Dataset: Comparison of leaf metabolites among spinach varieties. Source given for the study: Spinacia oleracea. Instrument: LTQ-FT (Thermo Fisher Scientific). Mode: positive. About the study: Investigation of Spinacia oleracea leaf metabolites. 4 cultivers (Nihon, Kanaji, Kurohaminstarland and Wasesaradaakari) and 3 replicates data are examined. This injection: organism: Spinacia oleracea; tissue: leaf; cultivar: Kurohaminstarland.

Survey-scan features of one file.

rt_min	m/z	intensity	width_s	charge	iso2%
34.67	810.378	2.2e4	453	-	-
34.67	189.018	6.5e3	17	-	-
34.67	932.629	6.1e3	11	-	-
34.71	1004.822	2.6e4	63	-	-
34.71	1132.736	1.1e4	34	-	-
34.71	856.523	1.1e4	40	-	-
34.71	726.358	1.0e4	42	-	-
34.71	188.019	9.3e3	25	-	-
34.71	840.501	5.8e3	15	-	-
34.74	1029.527	1.7e4	19	-	-
34.74	843.453	1.3e4	46	1	-
34.78	1276.916	3.1e4	19	1	-
34.78	379.038	2.9e4	42	-	-
34.78	1003.820	1.9e4	38	-	-
34.78	359.076	6.3e3	15	-	-
34.78	377.032	5.9e3	49	-	-
34.78	1004.017	5.2e3	21	-	-
34.78	843.427	3.4e3	15	-	-
34.81	1276.666	1.4e4	25	2	-
34.81	1133.738	7.2e3	51	-	-
34.81	223.450	6.9e3	21	-	-
34.81	198.185	4.1e3	17	-	-
34.85	236.184	3.1e4	11	-	-
34.85	1277.418	2.3e4	21	-	-
34.85	740.493	6.2e3	36	-	-
34.88	142.098	2.0e4	12	-	-
34.88	1276.417	1.2e4	15	-	-
34.88	249.206	1.1e4	69	-	-
34.92	839.497	1.0e4	81	-	-
34.92	609.265	1.0e4	8	-	-
34.92	1103.699	7.1e3	13	-	-
34.95	266.232	3.2e4	48	-	-
34.95	1238.687	1.2e4	10	-	-
34.99	469.353	4.8e4	116	-	-
35.02	249.206	9.1e3	21	-	-
35.05	1495.705	1.3e4	124	-	-
35.13	235.165	8.6e3	31	-	-
35.16	188.019	9.9e3	14	-	-
35.19	142.097	2.2e4	21	-	-
35.23	377.041	4.3e4	35	-	-
35.23	189.017	5.9e3	20	-	-
35.26	740.495	7.4e3	22	-	-
35.30	392.294	5.7e3	35	-	-
35.33	223.454	7.1e3	22	-	-
35.36	415.197	7.9e3	60	-	-
35.40	142.097	2.2e4	18	-	-
35.40	1124.679	1.3e4	41	-	-
35.40	249.206	1.2e4	18	-	-
35.40	235.165	8.6e3	24	-	-
35.40	570.324	6.1e3	23	-	-
35.43	266.232	2.8e4	14	-	-
35.43	235.183	1.4e4	14	-	-
35.47	304.641	8.8e3	83	-	-
35.47	439.356	8.3e3	10	-	-
35.47	818.410	6.7e3	28	-	-
35.47	540.600	5.8e3	12	-	-
35.50	914.510	3.9e4	10	1	-
35.50	235.179	3.2e4	240	-	-
35.56	810.933	9.4e3	127	-	-
35.63	377.041	4.4e4	44	-	-
35.63	142.097	1.8e4	15	-	-
35.63	381.035	9.9e3	21	-	-
35.67	376.029	1.8e4	79	-	-
35.67	583.254	1.3e4	8	-	-
35.70	840.401	3.8e4	17	1	-
35.70	249.206	1.2e4	17	-	-
35.74	266.232	3.6e4	21	-	-
35.74	236.184	3.3e4	36	-	-
35.74	826.383	9.4e3	19	-	-
35.74	823.337	7.6e3	23	-	-
35.77	541.615	1.1e4	15	-	-
35.77	415.448	6.4e3	13	-	-
35.77	361.091	6.1e3	23	-	-
35.77	376.045	5.1e3	23	-	-
35.81	778.536	6.2e3	29	-	-
35.84	249.206	1.6e4	19	-	-
35.84	609.263	1.2e4	58	-	-
35.84	188.020	8.9e3	21	-	-
35.84	235.165	8.6e3	53	-	-
35.84	347.076	6.7e3	46	-	-
35.84	1133.740	5.9e3	19	-	-
35.88	266.232	4.5e4	23	-	-
35.88	142.097	1.7e4	8	-	-
35.88	607.264	1.2e4	68	-	-
35.91	379.038	2.7e4	17	-	-
35.91	378.031	2.1e4	77	-	-
35.91	759.571	1.1e4	32	-	-
35.91	812.417	8.0e3	44	-	-
35.91	740.493	6.7e3	31	-	-
35.95	1101.802	2.6e4	17	-	-
35.95	1101.552	2.2e4	9	-	-
35.95	391.284	7.2e3	27	-	-
35.99	659.363	4.0e4	15	-	-
36.02	1091.813	4.2e4	13	-	-
36.02	1455.413	1.5e4	13	3	-
36.02	843.453	1.3e4	19	-	-
36.02	677.387	8.8e3	9	-	-
36.06	1102.054	2.4e4	15	-	-
36.06	1461.757	1.2e4	13	-	-
36.06	610.266	6.8e3	35	-	-
36.09	379.038	3.2e4	53	-	-
36.09	541.281	2.7e4	196	-	-
36.09	1092.001	8.5e3	13	2	-
36.09	841.402	6.4e3	13	-	-
36.09	392.293	5.8e3	32	-	-
36.13	235.182	1.3e4	19	-	-
36.13	189.018	6.9e3	25	-	-
36.13	143.118	6.1e3	45	-	-
36.20	249.206	5.3e4	10	-	-
36.20	280.248	3.5e4	10	-	-
36.20	553.595	1.0e4	12	-	-
36.24	377.041	3.8e4	10	-	-
36.24	142.097	2.0e4	23	-	-
36.24	810.433	1.0e4	36	2	-
36.24	382.029	1.0e4	54	-	-
36.30	790.379	3.7e4	9	1	-
36.30	280.248	3.1e4	9	-	-
36.30	995.453	2.3e4	11	1	-
36.30	621.353	2.2e4	9	-	-
36.30	142.097	1.9e4	15	-	-
36.30	609.263	1.2e4	19	-	-
36.30	811.308	1.2e4	7	-	-
36.30	766.204	1.2e4	9	-	-
36.30	387.171	8.7e3	7	-	-
36.30	553.261	8.2e3	18	-	-
36.33	762.210	5.0e4	13	1	63
36.33	418.222	3.3e4	7	-	-
36.33	780.553	8.9e3	69	-	-
36.33	784.617	6.5e3	11	-	-
36.33	189.017	4.0e3	9	-	-
36.36	540.600	6.9e3	21	-	-
36.36	778.537	5.7e3	22	-	-
36.39	381.035	1.2e4	49	-	-
36.42	1004.073	1.0e4	9	-	-
36.48	142.097	1.5e4	7	-	-
36.48	609.299	7.7e3	85	-	-
36.51	726.358	1.5e4	7	-	-
36.51	839.496	1.3e4	23	-	-
36.51	224.185	1.3e4	15	-	-
36.54	1124.679	2.1e4	44	-	-
36.54	378.026	1.7e4	298	-	-
36.57	487.289	4.4e4	8	-	-
36.57	504.316	3.9e4	12	-	-
36.57	253.078	2.7e4	10	-	-
36.57	127.045	2.3e4	8	-	-
36.57	394.314	1.7e4	14	-	-
36.57	188.019	1.2e4	20	-	-
36.57	609.262	1.0e4	24	-	-
36.60	126.544	4.2e4	10	-	-
36.60	236.184	3.4e4	38	-	-
36.62	505.157	3.2e4	10	-	-
36.65	142.097	3.2e4	17	-	-
36.65	381.035	1.7e4	22	-	-
36.68	1123.675	4.2e4	40	-	-
36.68	861.358	3.1e4	17	-	-
36.71	515.321	2.3e4	7	-	-
36.71	609.263	1.6e4	21	-	-
36.84	476.277	5.1e4	10	1	-
36.84	236.184	3.4e4	24	-	-
36.87	266.232	4.2e4	24	-	-
36.87	551.351	7.8e3	34	-	-
36.90	236.184	2.6e4	7	-	-
36.90	249.206	1.9e4	56	-	-
36.96	142.097	2.2e4	26	-	-
37.05	188.019	1.1e4	42	-	-
37.05	1125.682	9.6e3	11	-	-
37.05	812.421	9.4e3	17	-	-
37.08	609.261	1.2e4	51	-	-
37.08	198.185	8.2e3	26	-	-
37.08	391.284	6.2e3	15	-	-
37.11	736.464	5.9e3	14	-	-
37.14	738.496	1.2e4	69	-	-
37.14	810.933	9.2e3	37	-	-
37.16	808.383	8.3e3	13	-	-
37.16	915.603	8.0e3	42	-	-
37.16	610.264	6.4e3	24	-	-
37.16	380.023	6.4e3	47	-	-
37.19	1141.650	7.1e3	19	-	-
37.19	599.427	5.8e3	8	-	-
37.22	824.405	1.6e4	10	-	-
37.22	612.207	1.2e4	28	-	-
37.22	224.185	9.3e3	13	-	-
37.25	807.379	1.6e4	17	-	-
37.25	143.118	5.8e3	20	-	-
37.30	740.539	5.4e3	39	-	-
37.30	359.076	4.7e3	11	-	-
37.33	236.183	2.8e4	7	-	-
37.33	856.523	9.9e3	68	-	-
37.33	347.076	7.5e3	35	-	-
37.36	266.232	4.4e4	19	-	-
37.36	236.184	3.7e4	37	-	-
37.36	142.097	2.0e4	26	-	-
37.36	1103.700	8.1e3	33	-	-
37.39	189.018	6.9e3	51	-	-
37.39	235.165	6.0e3	18	-	-
37.42	469.353	4.6e4	71	-	-
37.45	254.089	1.0e4	20	-	-
37.45	415.449	7.3e3	14	-	-
37.45	1229.541	5.6e3	13	-	-
37.48	376.042	1.5e4	14	-	-
